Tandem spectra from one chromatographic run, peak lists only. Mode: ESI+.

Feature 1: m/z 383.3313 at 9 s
peaks = [
    (383.333, 100),
    (322.991, 18),
    (130.933, 11),
    (172.980, 9),
    (278.975, 6),
    (112.923, 4),
    (216.966, 4),
    (300.195, 4),
    (218.950, 4),
    (339.010, 4)
]

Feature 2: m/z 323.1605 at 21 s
peaks = [
    (323.158, 100),
    (262.979, 42),
    (104.992, 15),
    (57.072, 11),
    (239.098, 10),
    (305.148, 9),
    (241.068, 6),
    (203.054, 5),
    (287.121, 4),
    (80.948, 3)
]

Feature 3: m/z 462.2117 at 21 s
peaks = [
    (445.187, 100),
    (268.994, 54),
    (119.088, 20),
    (104.994, 20),
    (311.115, 19),
    (114.900, 18),
    (380.229, 17),
    (345.988, 16),
    (244.953, 15),
    (298.067, 15)
]

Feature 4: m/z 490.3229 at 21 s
peaks = [
    (490.321, 100),
    (473.300, 26),
    (133.088, 7),
    (472.138, 5),
    (89.061, 4),
    (103.077, 3),
    (162.048, 3),
    (326.059, 3),
    (177.111, 3),
    (326.068, 2)
]

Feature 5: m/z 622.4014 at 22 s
peaks = [
    (622.398, 100),
    (294.873, 11),
    (524.901, 10),
    (376.936, 9),
    (278.899, 9),
    (442.904, 8),
    (458.884, 7),
    (540.896, 6),
    (300.949, 5),
    (292.874, 5)
]

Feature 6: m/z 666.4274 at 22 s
peaks = [
    (666.425, 100),
    (292.877, 10),
    (331.074, 8),
    (136.940, 6),
    (486.888, 5),
    (218.937, 5),
    (649.318, 5),
    (300.950, 4),
    (166.954, 4),
    (568.892, 4)
]

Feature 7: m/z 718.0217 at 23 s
peaks = [
    (316.920, 100),
    (300.945, 69),
    (136.939, 56),
    (292.876, 56),
    (218.942, 54),
    (331.067, 36),
    (594.865, 34),
    (658.133, 27),
    (496.899, 27),
    (480.935, 27)
]

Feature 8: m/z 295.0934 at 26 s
peaks = [
    (295.097, 100),
    (277.121, 7),
    (235.131, 4),
    (213.116, 4),
    (181.086, 3),
    (123.047, 2),
    (237.105, 2),
    (105.034, 2),
    (278.186, 2),
    (123.081, 2)
]

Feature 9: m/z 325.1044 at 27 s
peaks = [
    (325.108, 100),
    (195.042, 5),
    (237.108, 5),
    (195.060, 4),
    (180.057, 3),
    (193.074, 3),
    (293.130, 2),
    (251.067, 2),
    (160.895, 2),
    (160.904, 2)
]

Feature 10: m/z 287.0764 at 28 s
peaks = [
    (270.174, 100),
    (169.088, 23),
    (252.171, 17),
    (115.075, 17),
    (225.153, 16),
    (123.078, 16),
    (135.120, 13),
    (287.074, 12),
    (196.096, 11),
    (57.074, 9)
]

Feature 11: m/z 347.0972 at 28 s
peaks = [
    (347.095, 100),
    (120.966, 83),
    (287.077, 82),
    (330.204, 20),
    (330.012, 9),
    (312.194, 9),
    (287.177, 7),
    (286.993, 7),
    (215.053, 6),
    (123.079, 6)
]

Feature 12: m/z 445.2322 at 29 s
peaks = [
    (445.236, 100),
    (325.107, 25),
    (265.086, 16),
    (325.144, 14),
    (219.075, 12),
    (59.064, 10),
    (385.197, 8),
    (385.128, 6),
    (343.136, 6),
    (385.152, 6)
]

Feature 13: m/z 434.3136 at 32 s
peaks = [
    (434.314, 100),
    (417.218, 15),
    (59.064, 11),
    (119.087, 4),
    (120.091, 2),
    (376.261, 2),
    (135.082, 1),
    (121.094, 1),
    (88.114, 1),
    (136.085, 1)
]

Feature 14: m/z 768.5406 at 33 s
peaks = [
    (376.259, 100),
    (393.286, 68),
    (768.538, 20),
    (751.512, 13)
]

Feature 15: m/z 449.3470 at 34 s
peaks = [
    (449.346, 100),
    (376.259, 17),
    (74.099, 11),
    (88.113, 5),
    (432.213, 5),
    (389.162, 3),
    (432.274, 3),
    (89.118, 3),
    (298.141, 2),
    (133.066, 2)
]

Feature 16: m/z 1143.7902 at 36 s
peaks = [
    (393.286, 100),
    (768.539, 88),
    (376.260, 70),
    (751.510, 32),
    (1143.786, 18)
]

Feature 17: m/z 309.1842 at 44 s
peaks = [
    (309.185, 100),
    (263.189, 15),
    (251.162, 9),
    (292.215, 7),
    (251.121, 7),
    (121.103, 6),
    (133.102, 5),
    (226.151, 5),
    (225.144, 5),
    (189.003, 4)
]

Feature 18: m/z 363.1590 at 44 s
peaks = [
    (363.163, 100),
    (265.123, 96),
    (242.986, 47),
    (147.047, 37),
    (250.107, 33),
    (303.151, 19),
    (91.059, 16),
    (346.016, 15),
    (259.033, 13),
    (258.025, 13)
]

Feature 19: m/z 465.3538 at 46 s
peaks = [
    (392.243, 100),
    (74.098, 94),
    (88.114, 63),
    (405.082, 40),
    (392.264, 39),
    (374.237, 39),
    (100.114, 37),
    (287.211, 34),
    (123.046, 33),
    (89.116, 33)
]

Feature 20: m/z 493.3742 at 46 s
peaks = [
    (493.376, 100),
    (102.129, 28),
    (392.260, 2),
    (476.309, 1),
    (374.252, 1),
    (394.262, 1),
    (60.083, 1),
    (491.799, 1)
]

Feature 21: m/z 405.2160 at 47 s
peaks = [
    (405.216, 100),
    (349.188, 73),
    (59.063, 49),
    (331.177, 39),
    (303.184, 37),
    (247.119, 29),
    (388.201, 19),
    (388.222, 17),
    (265.128, 16),
    (256.981, 16)
]

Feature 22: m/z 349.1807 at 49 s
peaks = [
    (349.177, 100),
    (277.122, 78),
    (249.129, 17),
    (105.033, 16),
    (253.999, 14),
    (331.954, 12),
    (231.113, 12),
    (291.138, 11),
    (157.067, 11),
    (321.184, 11)
]

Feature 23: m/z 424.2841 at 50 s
peaks = [
    (88.114, 100),
    (424.286, 76),
    (239.168, 13),
    (239.145, 11),
    (407.319, 10),
    (88.077, 9),
    (407.339, 5),
    (364.250, 5),
    (407.203, 3)
]

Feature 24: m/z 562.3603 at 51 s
peaks = [
    (562.363, 100),
    (88.113, 12),
    (413.297, 9),
    (461.199, 5),
    (458.173, 5),
    (99.050, 3),
    (503.211, 2),
    (465.358, 2),
    (102.131, 2)
]

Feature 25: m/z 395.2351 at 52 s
peaks = [
    (378.275, 100),
    (395.231, 84),
    (59.064, 73),
    (313.984, 60),
    (378.173, 38),
    (255.981, 31),
    (300.022, 15),
    (274.944, 15),
    (168.055, 11),
    (335.181, 8)
]

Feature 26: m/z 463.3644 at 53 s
peaks = [
    (463.363, 100),
    (88.113, 14),
    (376.252, 4),
    (405.243, 4),
    (342.021, 3),
    (376.272, 1),
    (365.132, 1),
    (127.087, 1),
    (403.135, 1),
    (381.105, 1)
]

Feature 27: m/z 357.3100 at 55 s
peaks = [
    (357.307, 100),
    (59.064, 65),
    (296.950, 31),
    (238.091, 28),
    (239.132, 20),
    (322.236, 9),
    (214.959, 8),
    (120.090, 6),
    (209.074, 4),
    (98.976, 3)
]

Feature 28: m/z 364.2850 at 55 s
peaks = [
    (88.114, 100),
    (347.165, 64),
    (364.288, 44),
    (329.159, 33),
    (291.171, 18),
    (119.086, 16),
    (319.170, 15),
    (273.167, 13),
    (243.116, 11),
    (205.087, 10)
]

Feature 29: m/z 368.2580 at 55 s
peaks = [
    (88.113, 100),
    (368.253, 38),
    (351.198, 19),
    (119.087, 19),
    (277.089, 17),
    (351.181, 12),
    (203.123, 9),
    (193.064, 9),
    (102.129, 9),
    (350.300, 9)
]

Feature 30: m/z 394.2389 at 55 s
peaks = [
    (377.264, 100),
    (394.244, 45),
    (312.989, 33),
    (254.980, 13),
    (299.019, 9),
    (119.086, 9),
    (377.177, 8),
    (310.968, 8),
    (377.303, 7),
    (270.973, 7)
]

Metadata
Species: Mus musculus
Run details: genotype: db/m; material: plasma; enos background: +/+; health: control
Project: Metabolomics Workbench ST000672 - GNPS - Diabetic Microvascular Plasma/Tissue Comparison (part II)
